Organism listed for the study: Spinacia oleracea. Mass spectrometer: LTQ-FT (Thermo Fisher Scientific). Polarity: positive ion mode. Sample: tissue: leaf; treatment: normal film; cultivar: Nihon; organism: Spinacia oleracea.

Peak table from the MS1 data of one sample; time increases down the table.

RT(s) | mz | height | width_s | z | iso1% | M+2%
908 | 207.113 | 5.5e4 | 11 | - | - | -
908 | 207.112 | 3.9e4 | 11 | - | - | -
910 | 166.086 | 7.7e4 | 11 | - | - | -
910 | 166.086 | 5.4e4 | 9 | - | - | -
912 | 651.454 | 3.5e4 | 7 | - | - | -
921 | 384.115 | 5.4e4 | 8 | - | - | -
944 | 235.181 | 6.9e4 | 12 | - | - | -
956 | 235.181 | 8.2e4 | 10 | - | - | -
968 | 235.181 | 8.3e4 | 6 | - | - | -
975 | 235.181 | 9.1e4 | 27 | 1 | 17 | -
977 | 281.160 | 4.7e4 | 10 | - | - | -
991 | 394.165 | 3.8e4 | 10 | 1 | 19 | -
994 | 645.251 | 5.1e4 | 8 | - | - | -
996 | 235.181 | 9.3e4 | 10 | 1 | 16 | -
1012 | 465.202 | 6.9e4 | 9 | - | - | -
1015 | 235.181 | 1.0e5 | 17 | - | - | -
1017 | 346.161 | 6.4e4 | 11 | 3 | 51 | -
1017 | 298.097 | 3.6e4 | 7 | - | - | -
1023 | 517.229 | 4.8e4 | 7 | - | - | -
1028 | 235.181 | 1.1e5 | 21 | - | - | -
1036 | 255.091 | 3.6e4 | 8 | 2 | 19 | -
1042 | 965.280 | 7.6e4 | 8 | 1 | 41 | -
1046 | 307.806 | 2.1e5 | 7 | 3 | 41 | -
1046 | 298.462 | 9.5e4 | 7 | 3 | 39 | -
1046 | 461.206 | 4.4e4 | 7 | - | - | -
1054 | 205.097 | 1.3e5 | 9 | 1 | 12 | -
1059 | 633.517 | 2.5e5 | 9 | - | - | -
1059 | 633.717 | 2.2e5 | 9 | - | - | -
1059 | 633.918 | 1.4e5 | 9 | - | - | -
1059 | 235.181 | 9.8e4 | 14 | - | - | -
1059 | 634.118 | 6.8e4 | 10 | - | - | -
1061 | 633.316 | 1.3e5 | 9 | 1 | 22 | -
1061 | 791.645 | 3.7e4 | 9 | 2 | 68 | -
1076 | 774.243 | 3.8e4 | 10 | 1 | 26 | -
1082 | 235.181 | 1.2e5 | 36 | - | - | -
1082 | 540.948 | 3.0e4 | 213 | - | - | -
1084 | 791.546 | 4.4e4 | 8 | - | - | -
1084 | 791.294 | 3.6e4 | 8 | 2 | 85 | -
1086 | 657.167 | 6.7e4 | 10 | 1 | 29 | -
1099 | 833.237 | 1.1e5 | 8 | 1 | 38 | -
1112 | 341.497 | 4.9e4 | 9 | 3 | 31 | -
1114 | 331.485 | 5.2e5 | 6 | 3 | 41 | -
1114 | 496.725 | 1.1e5 | 6 | 2 | 46 | -
1115 | 510.740 | 1.8e5 | 8 | 2 | 40 | -
1115 | 170.414 | 4.8e4 | 6 | - | - | -
1115 | 540.613 | 3.8e4 | 218 | - | - | -
1117 | 340.829 | 6.4e5 | 9 | 3 | 88 | -
1118 | 408.180 | 3.2e5 | 6 | 1 | 13 | 4
1118 | 235.181 | 1.1e5 | 24 | - | - | -
1118 | 965.280 | 5.3e4 | 6 | 1 | 38 | -
1118 | 951.263 | 4.0e4 | 9 | - | - | -
1120 | 607.203 | 3.6e4 | 8 | 1 | 35 | 8
1125 | 235.181 | 1.1e5 | 9 | 1 | 20 | -
1125 | 614.309 | 3.4e4 | 12 | - | - | -
1125 | 691.094 | 3.4e4 | 23 | - | - | -
1127 | 1048.388 | 1.7e6 | 7 | 3 | 190 | -
1127 | 524.358 | 1.4e5 | 7 | 3 | 59 | -
1127 | 524.525 | 1.3e5 | 7 | - | - | -
1127 | 524.191 | 5.7e4 | 9 | - | - | -
1127 | 349.585 | 5.3e4 | 7 | 3 | 34 | -
1127 | 349.696 | 4.9e4 | 7 | - | - | -
1127 | 614.299 | 4.7e4 | 7 | - | - | -
1127 | 789.810 | 4.0e4 | 7 | - | - | -
1127 | 1258.465 | 3.9e4 | 5 | - | - | -
1127 | 524.859 | 3.6e4 | 9 | - | - | -
1127 | 786.793 | 3.6e4 | 7 | 2 | 68 | -
1127 | 349.807 | 3.6e4 | 5 | - | - | -
1127 | 1258.867 | 3.3e4 | 7 | - | - | -
1127 | 552.873 | 3.3e4 | 14 | - | - | -
1127 | 524.373 | 3.2e4 | 7 | 3 | 71 | -
1127 | 1105.718 | 3.2e4 | 12 | - | - | -
1127 | 552.880 | 3.0e4 | 17 | - | - | -
1127 | 524.540 | 3.0e4 | 5 | - | - | -
1127 | 1382.130 | 3.0e4 | 15 | - | - | -
1128 | 1157.091 | 6.0e4 | 7 | 3 | 179 | -
1128 | 691.083 | 5.2e4 | 9 | - | - | -
1128 | 552.867 | 4.1e4 | 7 | - | - | -
1128 | 787.042 | 3.8e4 | 9 | - | - | -
1128 | 394.909 | 3.1e4 | 12 | - | - | -
1130 | 607.204 | 3.5e4 | 7 | - | - | -
1134 | 408.180 | 2.5e5 | 9 | 1 | 18 | -
1139 | 819.221 | 3.4e4 | 9 | 1 | 34 | -
1142 | 1029.380 | 4.7e4 | 7 | 3 | 169 | -
1142 | 648.254 | 3.1e4 | 9 | 1 | 28 | -
1154 | 1118.726 | 3.2e4 | 27 | - | - | -
1157 | 691.072 | 3.1e4 | 7 | - | - | -
1159 | 1043.056 | 1.2e6 | 7 | 3 | 191 | -
1159 | 521.693 | 8.6e4 | 7 | 3 | 65 | -
1159 | 521.860 | 8.2e4 | 7 | - | - | -
1159 | 347.808 | 3.8e4 | 5 | - | - | -
1159 | 521.525 | 3.0e4 | 7 | - | - | -
1161 | 565.251 | 5.5e4 | 7 | 1 | 25 | -
1161 | 1177.443 | 5.2e4 | 7 | - | - | -
1161 | 1178.110 | 5.1e4 | 7 | - | - | -
1162 | 965.281 | 5.0e4 | 9 | 1 | 44 | -
1162 | 691.051 | 3.2e4 | 18 | - | - | -
1164 | 1081.732 | 6.7e4 | 9 | 1 | 41 | -
1164 | 1082.067 | 5.0e4 | 6 | - | - | -
1166 | 1127.312 | 2.8e5 | 8 | 1 | 53 | 18
1166 | 563.234 | 5.5e4 | 8 | 1 | 25 | -
